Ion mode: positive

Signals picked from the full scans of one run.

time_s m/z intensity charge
848 100.510 6.7e1 -
854 447.257 7.2e1 -
857 447.250 6.8e1 -
857 143.962 5.8e1 -
857 184.987 5.4e1 -
857 243.884 4.2e1 -
858 465.271 6.6e1 -
858 111.524 5.4e1 -
863 447.258 5.9e1 -
864 141.989 4.1e1 -
867 100.511 5.5e1 -
869 465.270 6.0e1 1
870 243.890 5.7e1 -
871 100.509 6.1e1 -
872 313.282 4.8e1 -
873 140.998 4.9e1 -
875 465.273 5.6e1 1
878 447.258 4.8e1 -
879 638.315 4.6e1 -
881 637.314 1.1e2 -
889 243.889 7.6e1 -
890 111.524 5.7e1 -
890 447.257 4.5e1 -
892 182.964 4.4e1 -
896 284.916 4.1e1 -
897 186.982 5.1e1 -
899 140.998 5.7e1 -
901 140.995 6.2e1 -
902 141.986 7.6e1 -
903 243.886 9.3e1 -
904 115.967 5.6e1 -
904 223.995 4.6e1 -
904 243.889 9.8e1 -
905 245.885 6.0e1 -
905 100.012 5.5e1 -
905 145.959 4.9e1 -
905 184.989 1.1e2 -
905 101.073 4.7e1 -
906 186.985 5.3e1 -
907 284.920 4.9e1 -
907 165.992 4.7e1 -
908 112.017 4.0e2 -
908 144.986 5.5e1 -
908 223.991 4.7e1 -
908 111.523 1.4e2 -
908 140.999 8.1e1 -
909 139.991 1.8e2 -
909 245.885 5.3e1 -
909 113.018 8.8e1 -
910 111.017 7.8e2 -
910 112.520 8.4e1 -
910 186.984 5.4e1 -
910 143.963 9.8e1 -
911 284.916 4.9e1 -
914 100.510 2.0e2 -
914 141.985 9.1e1 -
914 100.014 5.8e1 -
916 101.073 5.9e1 -
916 223.995 5.4e1 -
917 141.988 9.8e1 -
917 223.990 4.2e1 -
918 165.994 5.1e1 -
919 284.912 4.8e1 -
920 243.890 1.0e2 -
922 144.986 6.1e1 -
923 186.982 5.2e1 -
923 141.985 7.9e1 -
926 184.986 9.1e1 -
928 140.997 5.7e1 -
928 141.984 7.4e1 -
930 139.991 1.4e2 -
931 243.886 7.7e1 -
931 140.993 5.5e1 -
931 182.965 4.9e1 -
934 538.540 4.3e1 -
935 243.890 7.6e1 -
935 384.356 4.8e1 -
936 550.537 4.1e1 -
937 524.530 4.2e1 -
940 384.349 5.5e1 -
940 338.346 1.8e2 -
941 550.527 4.8e1 -
941 592.578 4.1e1 -
941 143.960 6.0e1 -
942 143.964 6.2e1 -
943 243.890 5.8e1 -
943 841.529 4.7e1 -
944 606.602 4.7e1 -
944 566.568 4.6e1 -
945 552.557 4.7e1 -
946 141.986 4.6e1 -
947 395.224 4.9e1 -
947 578.569 4.5e1 -
947 406.336 4.1e1 -
948 580.589 4.5e1 -
950 564.554 4.8e1 -
950 634.628 4.2e1 -
950 140.999 4.2e1 -
951 141.985 5.1e1 -
952 338.347 6.8e1 -
952 144.982 6.1e1 -
953 182.971 4.1e1 -
954 184.990 5.4e1 -
954 590.572 4.1e1 -
954 578.563 4.1e1 -
955 566.574 5.3e1 -
956 578.575 5.4e1 -
956 564.554 5.0e1 -
957 284.298 9.8e1 1
958 606.593 4.5e1 -
959 594.597 4.6e1 -
960 552.547 4.3e1 -
961 310.313 4.3e2 1
961 243.889 4.2e1 -
962 592.582 5.0e1 -
962 566.562 4.9e1 -
963 143.963 5.3e1 -
964 184.991 4.4e1 -
966 622.620 4.3e1 -
967 580.582 5.0e1 -
968 578.569 4.7e1 -
970 580.592 4.5e1 -
970 336.334 1.4e2 -
970 594.601 4.7e1 -
971 336.328 1.2e2 -
971 632.612 4.3e1 -
974 592.584 4.9e1 -
974 620.609 4.3e1 -
975 606.599 4.9e1 -
975 580.578 4.8e1 -
975 139.992 4.5e1 -
976 564.552 4.2e1 -
976 590.573 4.3e1 -
976 594.592 4.2e1 -
978 578.566 4.5e1 -
978 608.613 5.6e1 -
978 568.577 4.3e1 -
980 606.608 4.4e1 -
981 592.579 4.4e1 -
983 580.581 4.1e1 -
983 338.344 5.4e1 -
983 550.530 4.0e1 -
985 590.559 4.2e1 -
986 611.186 4.2e1 -
987 610.194 7.1e1 -
988 101.072 1.4e2 1
991 144.986 8.1e1 -
992 606.593 4.8e1 -
994 146.982 4.1e1 -
996 338.345 4.2e1 -
996 608.606 4.5e1 -
999 606.604 4.2e1 -
999 413.268 7.5e2 1
999 391.287 5.5e2 -
999 803.551 1.5e2 1
999 149.025 1.5e2 -
999 279.161 7.1e1 -
1001 393.300 2.2e2 1
1001 371.319 6.6e1 -
1004 592.582 4.6e1 -
1008 536.163 6.2e1 -
1008 537.169 4.2e1 1
1008 536.172 5.9e1 -
1014 391.289 5.1e1 -
1014 102.130 4.9e1 -
1016 594.588 4.1e1 -
1019 338.317 2.5e3 -
1019 250.180 3.0e2 -
1019 340.356 1.9e2 1
1019 406.335 1.1e2 -
1019 284.187 5.2e1 -
1019 339.341 1.5e3 -
1019 675.680 4.5e2 1
1019 321.318 2.3e2 -
1019 338.787 1.9e2 -
1019 266.178 1.4e2 -
1019 338.868 1.1e2 -
1019 226.181 5.3e1 -
1020 228.198 1.5e2 -
1020 266.173 1.2e2 -
1020 312.329 9.7e1 -
1020 413.266 4.4e1 -
1022 608.612 4.6e1 -
1022 582.593 4.6e1 -
1023 566.568 4.5e1 -
1023 566.558 4.5e1 -
1024 636.643 5.2e1 -
1025 634.633 4.3e1 -
1025 620.613 4.9e1 -
1026 750.526 3.2e2 1
1026 708.516 1.2e2 -
1026 685.442 1.1e2 -
1026 742.492 5.7e1 1
1026 632.603 4.8e1 -
1026 678.678 4.6e1 -
1026 552.552 4.1e1 -
1027 764.540 1.9e2 1
1027 763.526 1.1e2 -
1027 742.503 6.1e1 1
1027 620.603 5.3e1 -
1027 596.609 4.9e1 -
1027 650.653 4.4e1 -
1027 663.463 9.0e1 -
1027 694.492 6.3e1 -
1027 622.621 5.3e1 -
1027 606.604 5.1e1 -
1029 646.627 5.5e1 1
1029 604.581 5.2e1 -
1029 146.984 4.4e1 -
1029 618.588 5.6e1 -
1029 620.615 5.4e1 -
1030 610.622 4.7e1 -
1030 566.558 4.4e1 -
1031 592.583 6.6e1 -
1031 590.567 4.7e1 -
1031 650.642 4.6e1 -
1031 568.583 4.5e1 -
1031 674.651 4.1e1 1
1033 634.626 6.9e1 -
1033 592.574 5.6e1 -
1033 638.651 4.7e1 -
1033 678.679 4.6e1 -
1033 664.676 4.1e1 -
1034 594.592 5.7e1 -
1034 648.639 5.3e1 -
1034 621.602 5.0e1 -
1034 590.558 4.7e1 -
1034 102.129 4.5e1 -
1036 578.565 4.9e1 -
1036 443.332 4.2e1 -
1037 564.545 4.7e1 -
1038 636.638 5.3e1 -
1038 604.580 4.1e1 -
1038 550.534 4.4e1 -
1038 688.660 4.0e1 1
1040 618.594 5.3e1 -
1040 578.560 4.3e1 -
1041 624.631 5.0e1 -
1041 622.632 4.7e1 -
1041 568.575 4.4e1 -
1041 607.596 4.8e1 -
1041 566.563 4.4e1 -
1043 604.578 4.8e1 -
1043 664.672 4.7e1 -
1044 552.552 4.8e1 -
1044 650.658 4.8e1 -
1044 646.621 4.7e1 -
1044 660.633 4.5e1 -
1045 620.605 5.5e1 -
1046 648.631 5.4e1 -
1046 664.660 4.7e1 -
1046 616.571 4.4e1 -
1048 622.617 5.4e1 -
1048 632.610 4.3e1 -
1049 620.614 5.9e1 -
1049 594.584 5.6e1 -
1049 662.655 5.3e1 -
1049 596.612 4.3e1 -
1049 674.646 4.2e1 1
1050 636.637 5.1e1 -
1050 592.587 4.7e1 -
1050 636.629 4.5e1 -
1050 566.570 4.2e1 -
1051 101.072 9.6e1 -
1051 592.579 5.6e1 -
1051 578.570 4.3e1 -
1053 632.608 4.8e1 -
1053 552.559 4.2e1 -
1053 618.604 4.1e1 -
1055 171.186 2.7e2 -
1055 102.129 7.8e1 -
1055 128.146 4.4e1 -
1055 100.113 1.3e2 -
1056 662.661 4.1e1 -
1057 562.530 4.3e1 -
1057 702.875 4.1e1 -
1058 226.957 1.4e2 -
1058 430.920 9.6e1 -
1058 648.627 5.2e1 -
1058 564.556 5.1e1 -
1058 578.561 4.6e1 -
1059 636.633 4.8e1 -
1059 554.565 4.5e1 -
1059 596.617 4.2e1 -
1059 226.954 1.4e2 -
1059 498.908 4.7e1 -
1059 580.582 4.6e1 -
1060 610.619 5.0e1 -
1060 566.891 4.8e1 -
1060 566.563 4.2e1 -
1061 591.561 4.2e1 -
1062 650.640 6.3e1 -
1062 608.603 5.8e1 -
1062 662.651 4.8e1 -
1062 578.571 4.3e1 -
1062 622.626 5.8e1 -
1062 618.587 5.3e1 -
1062 664.665 5.0e1 -
1063 552.550 5.3e1 -
1063 635.627 5.1e1 -
1063 633.597 5.0e1 -
1063 594.605 4.8e1 -
1063 604.582 5.8e1 -
1063 660.631 4.9e1 -
1063 576.545 4.5e1 -
1064 606.592 5.3e1 -
1064 593.567 4.5e1 -
1064 646.628 5.8e1 -
1065 620.604 5.8e1 -
1065 648.638 5.5e1 -
1065 622.614 5.5e1 -
1065 580.586 4.7e1 -
1065 590.567 4.2e1 -
1065 621.613 4.2e1 -
1066 634.633 5.2e1 -
1066 568.582 4.1e1 -
1066 607.597 4.7e1 -
1066 650.654 4.3e1 -
1068 144.982 3.9e2 -
1068 146.982 2.3e2 -
1068 103.958 1.6e2 -
1068 105.957 7.0e1 -
1068 636.651 5.0e1 -
1069 490.819 6.8e2 -
1069 486.826 1.4e2 -
1069 467.806 1.3e2 -
1069 139.989 3.6e2 -
1069 149.954 3.3e2 -
1069 151.953 2.0e2 -
1069 303.885 1.8e2 -
1069 115.968 1.2e2 -
1069 102.509 1.0e2 -
1069 117.963 6.2e1 -
1070 243.890 1.4e2 -
1070 223.992 1.2e2 -
1070 449.789 1.0e2 -
1070 245.884 7.3e1 -
1070 272.887 6.1e1 -
1070 271.882 6.0e1 -
1070 462.826 5.1e1 -
1070 165.988 6.7e1 -
1071 270.891 1.1e2 -
1071 358.820 5.0e1 -
1071 370.833 4.2e1 -
1072 282.914 1.0e2 -
1073 241.886 4.7e2 1
1073 213.893 1.0e2 -
1073 254.918 7.2e1 -
1073 131.935 9.3e1 -
1073 172.960 8.1e1 -
1073 239.891 6.9e1 -
1073 133.930 4.4e1 -
1073 313.819 4.3e1 -
1074 293.862 4.8e1 -
1074 199.983 5.9e1 -
1075 171.995 5.6e1 -
1075 275.887 5.0e1 -
1075 420.795 4.4e1 -
1075 128.954 1.8e2 -
1075 111.982 1.1e2 -
1076 110.019 2.1e2 -
1076 158.962 4.5e2 -
1076 154.992 1.6e2 -
1076 147.969 6.3e1 -
1076 145.935 4.6e1 -
1077 130.968 2.4e2 -
1077 453.794 7.0e1 -
1077 147.971 6.6e1 -
1077 156.969 4.1e1 -
1078 259.890 4.5e1 -
1079 112.961 5.3e1 -
1079 182.986 1.9e2 -
1079 258.889 1.7e2 -
1080 287.892 1.1e2 1
1080 408.790 8.0e1 -
1080 159.970 8.0e1 1
1080 363.794 7.1e1 -
1080 111.976 9.7e1 -
1080 142.968 6.5e1 -
1081 182.988 1.7e2 -
1081 259.893 4.7e1 -
1082 113.962 6.0e2 -
1082 139.970 7.1e1 -
1083 114.969 6.2e1 -
1084 142.965 7.4e1 -
1084 141.958 6.2e2 -
1085 287.893 1.2e2 1
1085 259.897 4.3e1 -
1087 246.867 1.7e2 -
1091 128.954 8.1e1 1
1094 159.969 4.5e1 -
1098 182.986 5.1e1 -
1106 258.888 5.1e1 -
1111 139.963 4.3e1 -
1122 128.952 4.7e1 -
1123 130.967 4.7e1 -
1124 158.964 8.5e1 -
1128 118.945 4.2e1 -
1148 145.938 4.1e1 -
1153 158.963 7.0e1 -
